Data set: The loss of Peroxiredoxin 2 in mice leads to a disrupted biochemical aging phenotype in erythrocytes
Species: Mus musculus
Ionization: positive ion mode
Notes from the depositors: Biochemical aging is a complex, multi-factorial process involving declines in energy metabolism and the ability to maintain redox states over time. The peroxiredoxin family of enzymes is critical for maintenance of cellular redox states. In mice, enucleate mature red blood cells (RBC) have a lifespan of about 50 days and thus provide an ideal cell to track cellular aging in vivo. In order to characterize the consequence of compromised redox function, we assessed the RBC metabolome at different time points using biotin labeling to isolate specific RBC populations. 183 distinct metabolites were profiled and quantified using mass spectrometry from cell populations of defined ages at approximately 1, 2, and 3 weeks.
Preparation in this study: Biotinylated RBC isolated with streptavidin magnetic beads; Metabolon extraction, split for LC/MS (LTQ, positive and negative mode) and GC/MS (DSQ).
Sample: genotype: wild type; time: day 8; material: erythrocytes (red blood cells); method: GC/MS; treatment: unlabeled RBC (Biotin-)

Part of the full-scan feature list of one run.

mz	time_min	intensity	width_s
342.2	14.18	8.0e4	1
221.2	14.19	1.5e5	1
134.1	14.19	6.6e4	2
135.1	14.19	8.8e4	2
341.8	14.20	8.6e4	1
149.1	14.21	6.3e4	6
72.3	14.21	1.4e5	4
327.1	14.22	1.0e5	7
96.7	14.22	7.0e4	3
340.3	14.23	9.7e4	2
59.2	14.23	9.2e4	1
204.8	14.23	7.7e4	3
248.7	14.24	6.7e4	4
280.7	14.24	1.3e5	2
343.3	14.24	8.2e4	3
326.6	14.24	6.2e4	5
205.3	14.25	1.3e5	2
146.3	14.25	1.2e5	5
279.9	14.25	6.7e4	2
93.2	14.27	6.8e4	2
205.7	14.28	2.0e5	4
343.0	14.28	8.9e4	1
280.3	14.28	1.2e5	2
78.2	14.29	6.5e4	2
72.4	14.29	2.7e5	2
193.0	14.29	1.4e5	2
190.3	14.29	6.2e4	3
220.7	14.30	7.0e4	1
132.2	14.30	7.0e4	1
415.0	14.31	8.5e4	3
149.1	14.31	7.6e4	2
415.8	14.31	7.4e4	3
119.0	14.31	7.0e4	2
211.2	14.32	6.5e4	1
148.1	14.32	1.2e5	6
129.1	14.32	9.8e4	3
206.0	14.33	1.9e5	5
428.7	14.33	6.9e4	1
298.9	14.34	1.4e5	2
249.1	14.34	7.2e4	2
314.1	14.34	6.5e4	1
146.2	14.35	9.9e4	2
117.1	14.35	9.2e4	10
95.2	14.35	6.7e4	3
280.7	14.36	1.9e5	1
295.1	14.36	7.8e4	2
265.1	14.37	1.2e5	4
324.8	14.37	9.3e4	2
415.1	14.37	7.4e4	5
356.1	14.38	8.3e4	1
128.7	14.38	7.1e4	3
267.1	14.38	1.4e5	2
343.1	14.38	1.0e5	7
190.3	14.39	7.5e4	2
191.1	14.39	2.4e5	12
148.4	14.39	6.6e4	3
204.5	14.39	1.0e5	3
131.1	14.39	7.8e4	3
78.0	14.39	6.2e4	3
169.1	14.40	9.5e4	1
315.3	14.40	8.4e4	1
266.9	14.40	8.2e4	2
115.1	14.40	6.2e4	1
149.0	14.40	9.8e4	4
279.9	14.40	6.6e4	2
328.1	14.41	7.4e4	1
55.1	14.41	7.0e4	3
95.8	14.41	2.0e5	2
146.6	14.41	1.6e5	2
96.1	14.41	2.4e5	5
280.4	14.42	7.9e4	2
428.8	14.42	7.4e4	5
313.0	14.42	6.8e4	2
132.6	14.43	1.3e5	4
268.1	14.43	6.2e4	2
95.3	14.43	1.2e5	1
145.3	14.43	6.3e4	3
327.0	14.44	1.3e5	3
117.0	14.44	6.7e4	6
205.2	14.44	1.3e5	6
177.1	14.44	1.2e5	2
251.0	14.45	6.4e4	2
278.9	14.45	6.2e4	2
340.5	14.45	9.6e4	1
132.0	14.45	6.8e4	1
355.1	14.46	1.4e5	7
300.1	14.46	6.5e4	1
129.1	14.46	6.8e4	3
220.8	14.46	8.6e4	2
135.1	14.46	7.5e4	7
134.2	14.46	6.7e4	2
251.1	14.46	6.6e4	2
147.4	14.47	2.2e5	2
146.4	14.48	7.8e4	1
220.4	14.48	9.9e4	2
430.1	14.48	8.0e4	3
55.1	14.48	7.4e4	6
130.5	14.48	6.8e4	1
328.1	14.49	7.1e4	3
356.0	14.50	6.3e4	1
